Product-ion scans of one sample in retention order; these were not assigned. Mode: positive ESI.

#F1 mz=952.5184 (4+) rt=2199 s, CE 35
m/z 691.868 45, 812.369 35, 817.686 70, 885.191 53, 895.395 35, 909.191 100, 910.773 53, 931.819 39, 933.876 28, 1073.977 61, 1082.306 74, 1083.038 72, 1090.593 42, 1115.085 61, 1132.185 28, 1136.838 28, 1146.786 28, 1227.800 27, 1354.693 38, 1379.402 34, 1699.500 27, 1857.476 63, 1888.663 37, 1903.647 45, 1969.720 96, 1973.415 29, 1991.128 40, 1996.652 39

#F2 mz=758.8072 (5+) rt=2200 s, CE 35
m/z 521.976 17, 611.834 48, 636.886 12, 652.998 30, 653.606 14, 679.727 11, 685.701 14, 707.569 13, 724.349 11, 845.126 11, 859.617 25, 868.678 17, 894.981 36, 895.604 16, 917.230 65, 918.152 24, 928.634 23, 929.359 18, 979.320 94, 1767.093 12, 1883.140 100, 1897.874 15, 1905.541 37, 1918.720 11, 1930.271 12, 1955.712 14, 1981.591 24, 1988.949 15

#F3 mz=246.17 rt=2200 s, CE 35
m/z 84.917 32, 86.055 5, 186.991 100, 228.165 5

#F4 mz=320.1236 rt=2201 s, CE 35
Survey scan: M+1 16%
m/z 188.140 3, 205.090 11, 260.128 4, 274.138 15, 284.121 31, 285.178 13, 302.086 100, 303.190 4

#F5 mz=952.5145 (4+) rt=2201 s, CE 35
m/z 770.220 7, 812.910 12, 818.451 15, 868.945 8, 911.131 8, 915.040 9, 919.971 8, 922.848 8, 934.729 14, 1006.180 11, 1032.015 8, 1035.762 11, 1082.598 24, 1098.510 8, 1114.188 20, 1174.683 10, 1354.660 16, 1831.888 17, 1845.710 11, 1897.410 49, 1909.116 27, 1939.212 22, 1952.195 100, 1968.745 60, 1972.066 38, 1975.658 34, 1982.027 36, 1988.444 69

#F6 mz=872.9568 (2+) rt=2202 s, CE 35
m/z 692.524 3, 701.661 100, 894.287 3, 1106.717 6, 1402.881 4

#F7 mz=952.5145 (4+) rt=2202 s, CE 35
m/z 812.075 13, 853.813 15, 895.266 14, 899.103 14, 903.588 14, 908.856 12, 921.688 20, 931.234 13, 937.661 21, 984.042 19, 1017.525 13, 1082.660 27, 1103.075 17, 1114.931 32, 1349.259 14, 1863.071 15, 1890.617 100, 1911.153 13, 1919.381 45, 1929.490 21, 1933.801 13, 1936.766 37, 1941.832 17, 1955.702 23, 1964.208 17, 1967.229 16, 1968.489 45, 1974.364 37

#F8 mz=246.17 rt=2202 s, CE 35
m/z 84.918 32, 87.047 3, 168.832 5, 187.040 100, 227.990 5

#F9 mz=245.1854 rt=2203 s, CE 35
m/z 85.901 100, 132.017 13, 199.154 32, 227.057 39

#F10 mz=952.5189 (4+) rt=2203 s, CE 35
m/z 551.003 5, 782.479 5, 811.444 9, 899.278 6, 908.621 5, 929.353 6, 934.592 10, 980.919 6, 1014.035 7, 1018.996 15, 1028.321 5, 1082.900 8, 1090.475 5, 1115.057 7, 1147.825 4, 1354.727 13, 1355.835 5, 1816.082 4, 1870.886 4, 1908.591 9, 1914.592 59, 1925.973 32, 1959.142 7, 1966.082 100, 1968.970 16, 1977.465 61, 1978.765 16, 1981.627 10

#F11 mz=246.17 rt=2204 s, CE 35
m/z 84.891 17, 86.064 6, 187.086 100

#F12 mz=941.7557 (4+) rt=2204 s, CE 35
m/z 723.048 4, 801.657 7, 804.054 27, 810.826 6, 825.754 5, 828.170 4, 898.536 8, 917.891 8, 971.749 5, 1025.629 7, 1068.548 27, 1073.569 5, 1077.271 10, 1100.928 19, 1133.317 17, 1165.356 5, 1170.603 7, 1925.773 11, 1936.190 11, 1946.000 100, 1960.970 12, 1963.201 13, 1974.763 8, 1985.544 10, 1988.168 18, 1989.818 12, 1991.187 28, 1995.553 6

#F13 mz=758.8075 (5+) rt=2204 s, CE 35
m/z 573.435 8, 629.689 10, 637.066 6, 653.210 14, 685.384 6, 686.125 8, 735.794 5, 812.585 9, 817.541 9, 856.979 6, 859.383 9, 868.713 12, 895.210 23, 897.774 7, 917.019 19, 917.778 16, 928.919 9, 979.369 42, 1021.559 6, 1076.880 12, 1887.126 8, 1888.756 11, 1898.890 6, 1915.585 100, 1959.605 18, 1985.609 6, 1988.547 41, 1990.055 26

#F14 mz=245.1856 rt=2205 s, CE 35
m/z 85.885 100, 131.899 16, 199.105 20, 227.055 33

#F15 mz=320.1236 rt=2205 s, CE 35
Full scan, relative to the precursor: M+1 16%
m/z 205.073 5, 206.126 8, 275.123 13, 285.128 23, 286.168 13, 303.093 100, 304.185 4

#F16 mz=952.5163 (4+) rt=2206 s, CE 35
m/z 802.520 14, 847.798 19, 855.120 13, 858.219 16, 882.510 14, 909.155 32, 918.021 14, 930.117 12, 931.995 15, 936.660 16, 975.272 19, 1025.000 20, 1074.682 13, 1082.408 11, 1147.589 13, 1224.833 11, 1479.766 15, 1871.852 79, 1889.198 27, 1921.798 16, 1929.720 15, 1939.083 19, 1942.897 27, 1962.664 17, 1963.547 100, 1975.335 63, 1987.588 43, 1996.195 11

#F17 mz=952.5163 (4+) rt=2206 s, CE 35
m/z 824.910 12, 870.559 5, 880.966 5, 895.780 5, 909.679 5, 940.227 5, 941.654 6, 1022.687 5, 1115.052 5, 1147.787 9, 1214.181 5, 1354.767 20, 1849.288 9, 1875.439 100, 1894.527 6, 1908.944 6, 1923.081 5, 1941.044 7, 1942.931 5, 1945.572 59, 1958.207 26, 1966.160 7, 1966.903 13, 1970.130 55, 1975.011 17, 1979.354 11, 1982.351 78, 1990.806 6

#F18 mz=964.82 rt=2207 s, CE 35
m/z 303.345 13, 415.395 7, 445.548 12, 456.376 9, 578.568 6, 587.617 29, 590.728 7, 690.258 8, 724.068 33, 764.853 88, 772.727 13, 784.618 50, 819.557 24, 839.984 100, 857.306 5, 865.321 5, 899.316 35, 929.288 77, 939.677 69, 942.948 27, 948.767 74, 953.607 62

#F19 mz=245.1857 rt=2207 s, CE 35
m/z 85.996 100, 132.093 20, 198.981 40, 216.876 6, 227.131 16, 229.916 5

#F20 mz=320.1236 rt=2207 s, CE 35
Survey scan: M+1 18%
m/z 205.028 4, 206.111 7, 261.097 4, 275.114 10, 285.141 32, 286.146 12, 303.128 100, 304.218 5

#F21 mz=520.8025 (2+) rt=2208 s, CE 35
m/z 248.241 4, 323.262 4, 351.076 5, 438.403 5, 439.965 5, 443.813 23, 444.521 5, 474.500 5, 497.738 3, 499.922 4, 502.398 5, 511.872 10, 513.026 3, 567.391 4, 603.478 6, 604.253 4, 690.457 29, 691.551 4, 789.565 11, 793.571 13, 794.596 4, 886.590 100, 887.646 35

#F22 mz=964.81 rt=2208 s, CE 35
m/z 574.387 15, 587.879 13, 742.396 30, 790.329 28, 799.703 17, 802.647 18, 826.522 99, 827.493 18, 840.316 50, 841.751 28, 865.065 14, 873.174 30, 882.801 20, 898.320 26, 901.213 34, 912.397 13, 916.499 14, 921.872 35, 923.821 61, 926.246 61, 928.141 24, 929.292 34, 934.449 53, 940.498 30, 941.639 100, 946.805 26, 951.656 47, 952.744 72

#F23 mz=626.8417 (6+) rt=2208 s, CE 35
m/z 528.824 5, 547.545 10, 593.203 6, 593.859 5, 596.035 29, 598.772 6, 612.890 6, 614.208 6, 617.315 5, 656.467 20, 657.284 7, 669.461 5, 682.433 27, 683.812 20, 684.445 10, 698.669 5, 714.909 100, 715.564 32, 725.834 10, 726.796 5, 737.732 10, 738.354 12, 743.540 5, 1775.471 7, 1954.791 11, 1957.896 6, 1961.180 10, 1995.425 26

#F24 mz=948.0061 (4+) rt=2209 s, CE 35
m/z 464.299 3, 561.466 7, 808.256 4, 812.714 35, 813.532 4, 832.431 9, 912.477 4, 915.071 10, 919.538 19, 928.904 7, 1077.268 100, 1109.660 54, 1142.009 20, 1174.425 4, 1225.519 5, 1354.688 9, 1355.675 8, 1982.247 5

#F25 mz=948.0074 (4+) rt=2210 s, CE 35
m/z 464.444 7, 561.516 8, 636.809 4, 808.118 4, 812.763 40, 832.344 5, 912.399 8, 914.759 10, 919.382 29, 928.459 6, 979.276 9, 1077.135 100, 1079.551 4, 1088.660 5, 1103.622 5, 1109.514 56, 1110.264 5, 1141.913 19, 1225.398 4, 1340.557 4, 1343.846 4, 1354.635 19, 1355.692 4, 1760.515 4, 1933.839 24, 1969.498 9, 1998.187 17

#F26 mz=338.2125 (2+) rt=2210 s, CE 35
m/z 162.016 7, 183.078 4, 211.086 8, 253.082 6, 281.816 100, 310.077 3, 465.265 28, 466.390 5, 562.319 10, 563.398 3

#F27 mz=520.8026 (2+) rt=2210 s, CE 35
m/z 154.926 5, 248.364 5, 318.655 4, 351.287 4, 361.642 4, 438.409 5, 439.958 5, 443.802 9, 444.457 13, 464.253 3, 475.748 6, 492.622 6, 493.742 9, 581.261 11, 625.687 3, 659.891 4, 662.683 3, 673.831 6, 680.511 6, 690.519 18, 691.398 7, 789.638 8, 793.626 7, 886.570 100, 887.634 38

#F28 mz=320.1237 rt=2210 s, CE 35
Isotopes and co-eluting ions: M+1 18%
m/z 204.977 3, 205.956 9, 261.194 4, 275.139 12, 285.095 29, 286.139 16, 303.104 100, 304.107 4

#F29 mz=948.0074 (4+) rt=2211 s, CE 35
m/z 464.435 5, 561.480 13, 812.721 54, 832.594 8, 912.573 4, 919.492 16, 928.667 5, 1074.817 4, 1077.282 100, 1078.397 3, 1109.706 73, 1115.866 5, 1142.063 25, 1174.493 5, 1225.794 7, 1354.665 11, 1355.718 9, 1887.780 5, 1940.659 20, 1952.785 4, 1961.726 7, 1966.719 46, 1975.887 24, 1999.648 5

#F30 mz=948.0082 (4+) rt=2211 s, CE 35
m/z 561.491 12, 808.148 4, 810.164 5, 812.613 45, 813.429 4, 832.266 4, 856.384 5, 895.312 5, 912.373 4, 919.423 20, 928.370 5, 929.041 5, 1025.850 4, 1042.200 3, 1071.223 4, 1077.121 100, 1078.184 4, 1109.515 70, 1141.930 33, 1148.118 6, 1174.116 6, 1225.679 11, 1354.663 13, 1355.752 5, 1934.929 58, 1954.370 5, 1979.786 5, 1982.651 41

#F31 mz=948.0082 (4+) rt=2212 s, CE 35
m/z 367.300 4, 464.281 4, 561.495 10, 808.254 3, 812.783 59, 832.430 7, 856.838 4, 919.599 30, 928.996 8, 993.450 3, 1075.193 4, 1076.846 20, 1077.460 100, 1109.267 16, 1109.872 52, 1142.073 25, 1147.943 3, 1174.336 5, 1225.788 9, 1354.695 14, 1355.802 9, 1928.352 10, 1996.019 7

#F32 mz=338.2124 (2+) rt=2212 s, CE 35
m/z 162.051 10, 183.055 5, 210.996 9, 253.199 8, 281.689 100, 282.339 16, 329.246 6, 366.368 5, 465.300 35, 466.438 4, 562.344 17, 563.384 3

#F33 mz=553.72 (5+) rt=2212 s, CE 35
m/z 412.776 9, 435.458 7, 437.328 10, 520.685 33, 526.412 6, 527.379 9, 541.683 7, 543.717 14, 579.282 8, 582.992 43, 583.727 7, 591.229 6, 596.657 5, 611.534 7, 620.585 13, 642.485 6, 646.327 7, 650.640 100, 651.503 9, 658.995 8, 688.371 6, 777.439 6, 1834.019 30, 1866.175 5, 1884.132 42, 1957.580 10, 1980.320 17, 1999.826 26

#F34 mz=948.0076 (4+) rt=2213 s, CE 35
m/z 464.340 3, 561.484 13, 808.167 6, 812.764 40, 832.357 15, 856.656 3, 915.094 6, 919.640 18, 979.427 4, 1077.222 100, 1109.657 59, 1141.656 6, 1142.284 15, 1225.764 13, 1354.722 13, 1355.724 5, 1954.092 18, 1976.896 10, 1988.402 25

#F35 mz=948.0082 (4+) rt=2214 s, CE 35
m/z 464.247 5, 561.364 8, 808.100 5, 812.654 30, 813.549 3, 832.238 5, 914.711 6, 919.403 28, 921.648 4, 979.098 3, 1025.734 6, 1077.150 100, 1077.787 4, 1079.001 5, 1109.511 64, 1115.589 4, 1140.577 6, 1141.949 20, 1202.119 3, 1225.578 7, 1354.644 12, 1725.985 8, 1920.140 19, 1933.589 4, 1948.669 10, 1985.742 5, 1986.887 4

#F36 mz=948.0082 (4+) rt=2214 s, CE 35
m/z 464.316 3, 561.387 8, 812.767 45, 813.823 3, 832.458 9, 856.582 3, 912.603 3, 919.628 19, 928.804 8, 979.345 3, 993.475 4, 1077.435 100, 1078.951 3, 1109.735 58, 1142.116 27, 1174.376 5, 1226.051 6, 1354.765 12, 1355.772 6, 1912.530 14, 1940.138 5, 1954.714 8

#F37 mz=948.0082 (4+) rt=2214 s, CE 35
m/z 464.354 4, 561.383 10, 808.398 3, 812.831 50, 813.947 4, 832.603 12, 912.661 4, 915.220 3, 919.716 23, 929.225 5, 1074.913 3, 1077.486 100, 1078.867 3, 1109.250 6, 1109.874 51, 1142.185 24, 1174.396 4, 1225.800 6, 1226.448 4, 1354.687 9, 1355.747 10, 1907.428 8, 1948.461 5, 1955.400 5, 1988.599 6

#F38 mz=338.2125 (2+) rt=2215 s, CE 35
m/z 162.040 6, 211.001 7, 253.160 5, 281.776 100, 366.419 4, 465.284 28, 466.275 5, 562.425 10

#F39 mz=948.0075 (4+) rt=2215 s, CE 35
m/z 464.323 4, 561.381 8, 808.389 3, 812.618 34, 813.272 12, 832.563 6, 880.954 4, 912.454 4, 915.219 3, 919.588 22, 1075.170 3, 1076.768 4, 1077.389 100, 1109.745 66, 1141.411 3, 1142.279 24, 1174.471 4, 1225.958 7, 1354.815 11, 1355.836 3, 1800.037 3, 1859.167 9, 1891.830 7, 1893.344 4, 1912.605 6, 1954.239 3, 1968.071 5, 1998.359 9

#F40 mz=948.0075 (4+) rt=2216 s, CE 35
m/z 367.201 5, 561.491 7, 808.411 7, 812.859 33, 832.524 17, 856.898 9, 919.667 23, 920.674 6, 928.810 6, 929.506 6, 979.465 4, 1077.459 100, 1078.335 9, 1109.874 68, 1142.127 28, 1174.826 4, 1354.679 3, 1355.674 10, 1356.763 4, 1857.001 10, 1901.339 4, 1903.394 3, 1941.152 9, 1950.324 11, 1966.632 4, 1976.954 4, 1990.496 7, 1997.885 4

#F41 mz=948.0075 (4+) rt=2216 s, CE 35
m/z 464.189 4, 561.555 6, 800.353 4, 812.525 21, 832.275 4, 846.092 5, 909.416 4, 914.800 6, 918.983 10, 931.392 4, 934.136 6, 1076.950 49, 1095.120 5, 1109.467 40, 1141.813 14, 1354.792 7, 1874.594 19, 1920.840 11, 1929.215 6, 1930.567 16, 1935.797 4, 1945.274 6, 1964.074 65, 1975.231 6, 1977.823 4, 1987.436 100, 1989.521 5, 1998.205 11

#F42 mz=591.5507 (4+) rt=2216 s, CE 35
m/z 684.480 9, 722.117 100, 1903.823 6, 1949.717 4, 1991.589 6

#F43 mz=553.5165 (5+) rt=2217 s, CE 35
m/z 435.342 8, 437.367 3, 465.687 8, 517.321 5, 520.750 26, 521.912 4, 526.453 14, 529.826 5, 535.160 3, 543.968 7, 583.059 54, 604.612 4, 607.585 4, 611.586 10, 620.605 13, 646.396 10, 650.698 100, 658.469 6, 662.510 3, 734.142 4, 739.736 11, 777.350 7, 905.524 4, 1931.836 5, 1964.950 9, 1969.321 3, 1980.781 3, 1996.217 4

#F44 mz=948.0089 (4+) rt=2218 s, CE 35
m/z 367.424 3, 464.345 3, 561.495 8, 808.453 5, 812.893 52, 832.596 7, 881.145 5, 912.711 5, 919.772 19, 928.809 5, 1075.182 3, 1077.400 100, 1078.586 4, 1109.837 53, 1142.031 16, 1142.656 6, 1174.651 6, 1225.932 11, 1354.831 10, 1355.802 6

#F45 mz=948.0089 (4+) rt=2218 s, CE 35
m/z 561.411 7, 810.290 6, 812.617 32, 832.122 7, 898.227 5, 904.666 4, 914.834 5, 919.640 5, 921.582 4, 928.777 6, 933.677 4, 993.365 5, 1077.069 71, 1093.173 6, 1109.507 31, 1141.719 11, 1152.907 4, 1354.568 6, 1868.399 4, 1912.525 26, 1928.059 8, 1941.347 20, 1964.494 4, 1974.697 18, 1993.634 5, 1995.911 100, 1997.234 6, 1999.000 27

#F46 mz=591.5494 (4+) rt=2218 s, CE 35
m/z 645.974 3, 684.332 8, 715.917 5, 721.980 100, 722.634 22, 1959.200 17, 1977.115 5, 1979.527 8, 1980.226 6

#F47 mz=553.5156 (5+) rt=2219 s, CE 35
m/z 435.440 5, 437.059 5, 465.664 7, 494.203 5, 517.077 10, 520.780 36, 526.600 15, 536.609 4, 576.966 5, 579.296 6, 583.046 35, 583.810 7, 611.696 5, 616.657 4, 620.573 14, 628.790 4, 646.273 8, 650.693 100, 693.187 5, 727.989 5, 739.645 17, 771.732 4, 777.646 11, 1908.185 14, 1919.828 4, 1952.413 4, 1963.594 13, 1999.581 6

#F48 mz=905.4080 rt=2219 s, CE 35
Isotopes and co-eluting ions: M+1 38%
m/z 516.096 10, 546.118 11, 582.197 6, 591.141 9, 600.385 13, 609.143 10, 627.296 36, 643.308 6, 645.258 34, 677.343 11, 710.919 9, 728.819 6, 738.246 42, 742.526 5, 756.234 60, 766.341 6, 774.280 100, 792.573 11, 838.196 6, 843.481 8, 850.568 5, 858.234 10, 859.832 12, 864.802 8, 869.287 18, 880.250 9, 886.679 21, 887.594 38

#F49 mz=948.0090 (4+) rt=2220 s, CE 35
m/z 561.375 10, 812.642 53, 832.281 15, 856.397 10, 878.291 9, 916.223 8, 918.538 8, 919.149 14, 924.693 11, 926.417 10, 928.693 8, 1040.151 8, 1074.669 14, 1077.022 100, 1078.016 7, 1109.301 44, 1115.583 7, 1141.797 19, 1225.491 18, 1354.635 13, 1865.561 9, 1895.418 16, 1911.205 10, 1925.927 34, 1928.729 30, 1930.494 10, 1968.724 12, 1994.578 8

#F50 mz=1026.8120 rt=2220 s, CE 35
m/z 921.040 3, 957.863 3, 991.428 10, 994.468 14, 1007.654 25, 1010.741 100, 1011.694 3

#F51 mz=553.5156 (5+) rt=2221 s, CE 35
m/z 435.406 5, 465.647 5, 517.257 4, 520.733 24, 526.373 11, 544.407 4, 583.184 33, 612.036 6, 620.730 17, 650.755 89, 651.677 4, 701.959 6, 733.796 4, 737.932 4, 739.947 10, 1847.471 7, 1955.848 100, 1986.854 4, 1991.132 32, 1998.307 5

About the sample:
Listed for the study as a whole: food metagenome, blank sample
Mass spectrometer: LTQ-FT (Thermo Fisher Scientific)
Sample: food: Pork sausage Vienna; organism: food metagenome
Data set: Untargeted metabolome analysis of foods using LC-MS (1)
